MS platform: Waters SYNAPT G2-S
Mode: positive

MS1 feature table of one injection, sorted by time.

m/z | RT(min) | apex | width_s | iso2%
279.157 | 9.40 | 3.0e2 | 33 | -
547.359 | 9.40 | 2.8e2 | 20 | -
592.807 | 9.40 | 2.7e2 | 33 | -
241.105 | 9.40 | 2.6e2 | 23 | -
389.265 | 9.40 | 2.4e2 | 28 | -
327.230 | 9.48 | 1.7e3 | 36 | -
301.075 | 9.48 | 1.6e3 | 267 | -
187.127 | 9.48 | 1.2e3 | 254 | -
371.255 | 9.48 | 1.1e3 | 20 | -
242.848 | 9.48 | 9.1e2 | 48 | -
373.234 | 9.48 | 9.1e2 | 23 | -
457.348 | 9.48 | 8.1e2 | 44 | -
293.172 | 9.48 | 6.8e2 | 95 | -
319.261 | 9.48 | 6.3e2 | 25 | -
305.155 | 9.48 | 4.8e2 | 36 | -
151.123 | 9.48 | 4.7e2 | 234 | -
610.181 | 9.48 | 4.0e2 | 44 | -
148.111 | 9.48 | 3.8e2 | 44 | -
221.116 | 9.48 | 3.8e2 | 56 | -
104.071 | 9.48 | 3.6e2 | 48 | -
295.188 | 9.48 | 3.5e2 | 33 | -
251.126 | 9.48 | 3.4e2 | 151 | -
264.928 | 9.48 | 2.1e2 | 23 | -
383.276 | 9.54 | 1.4e3 | 16 | -
339.250 | 9.54 | 9.1e2 | 16 | -
220.112 | 9.54 | 9.1e2 | 71 | -
230.248 | 9.54 | 9.0e2 | 61 | -
301.162 | 9.54 | 9.0e2 | 139 | -
427.302 | 9.54 | 7.9e2 | 20 | -
175.133 | 9.54 | 5.9e2 | 92 | -
128.954 | 9.54 | 5.1e2 | 56 | -
268.850 | 9.54 | 4.4e2 | 115 | -
310.834 | 9.54 | 3.8e2 | 61 | -
335.221 | 9.54 | 3.1e2 | 28 | -
329.209 | 9.54 | 3.1e2 | 69 | -
151.098 | 9.54 | 2.9e2 | 67 | -
326.377 | 9.54 | 2.9e2 | 48 | -
410.856 | 9.54 | 2.8e2 | 52 | -
351.252 | 9.54 | 2.8e2 | 33 | -
838.842 | 9.54 | 2.5e2 | 40 | -
242.925 | 9.60 | 1.3e3 | 159 | -
114.067 | 9.60 | 1.3e3 | 64 | -
165.113 | 9.60 | 9.1e2 | 80 | -
207.111 | 9.60 | 7.6e2 | 41 | -
258.279 | 9.60 | 6.9e2 | 23 | -
313.234 | 9.60 | 6.2e2 | 56 | -
185.889 | 9.60 | 5.5e2 | 68 | -
329.193 | 9.60 | 5.1e2 | 80 | -
153.102 | 9.60 | 3.7e2 | 48 | -
231.145 | 9.60 | 3.3e2 | 36 | -
151.086 | 9.60 | 3.0e2 | 36 | -
182.895 | 9.60 | 3.0e2 | 52 | -
231.083 | 9.60 | 2.6e2 | 103 | -
253.877 | 9.60 | 2.5e2 | 24 | -
360.244 | 9.67 | 1.3e3 | 116 | -
369.261 | 9.67 | 1.2e3 | 36 | -
331.208 | 9.67 | 9.1e2 | 75 | -
136.022 | 9.67 | 5.6e2 | 103 | -
227.126 | 9.67 | 4.5e2 | 154 | -
245.137 | 9.67 | 4.5e2 | 51 | -
114.092 | 9.67 | 4.1e2 | 128 | -
335.256 | 9.67 | 3.8e2 | 20 | -
156.080 | 9.67 | 3.0e2 | 36 | -
165.049 | 9.67 | 2.5e2 | 40 | -
232.169 | 9.67 | 2.2e2 | 84 | -
166.084 | 9.73 | 1.5e3 | 105 | -
250.178 | 9.73 | 1.4e3 | 16 | -
174.128 | 9.73 | 1.2e3 | 84 | -
136.049 | 9.73 | 6.7e2 | 68 | -
294.939 | 9.73 | 6.2e2 | 31 | -
353.264 | 9.73 | 5.3e2 | 20 | -
524.826 | 9.73 | 4.2e2 | 40 | -
373.221 | 9.73 | 3.8e2 | 44 | -
274.166 | 9.73 | 3.7e2 | 23 | -
592.812 | 9.73 | 3.6e2 | 95 | -
175.035 | 9.73 | 3.2e2 | 67 | -
237.109 | 9.73 | 3.0e2 | 31 | -
436.858 | 9.73 | 2.9e2 | 170 | -
660.796 | 9.73 | 2.7e2 | 16 | -
161.019 | 9.73 | 2.7e2 | 31 | -
192.138 | 9.73 | 2.5e2 | 56 | -
175.098 | 9.73 | 2.3e2 | 48 | -
167.119 | 9.73 | 1.9e2 | 28 | -
252.876 | 9.81 | 1.3e3 | 123 | -
378.899 | 9.81 | 7.5e2 | 119 | -
108.081 | 9.81 | 4.9e2 | 33 | -
456.838 | 9.81 | 3.8e2 | 48 | -
488.870 | 9.81 | 3.5e2 | 128 | -
221.114 | 9.81 | 3.4e2 | 56 | -
191.130 | 9.81 | 3.4e2 | 92 | -
200.238 | 9.81 | 3.3e2 | 76 | -
158.030 | 9.81 | 2.9e2 | 96 | -
262.180 | 9.81 | 2.7e2 | 39 | -
271.115 | 9.81 | 2.3e2 | 92 | -
179.064 | 9.87 | 1.4e3 | 250 | -
320.863 | 9.87 | 1.0e3 | 100 | -
343.132 | 9.87 | 7.3e2 | 24 | -
566.888 | 9.87 | 6.0e2 | 43 | -
501.375 | 9.87 | 6.0e2 | 33 | -
150.103 | 9.87 | 5.7e2 | 72 | -
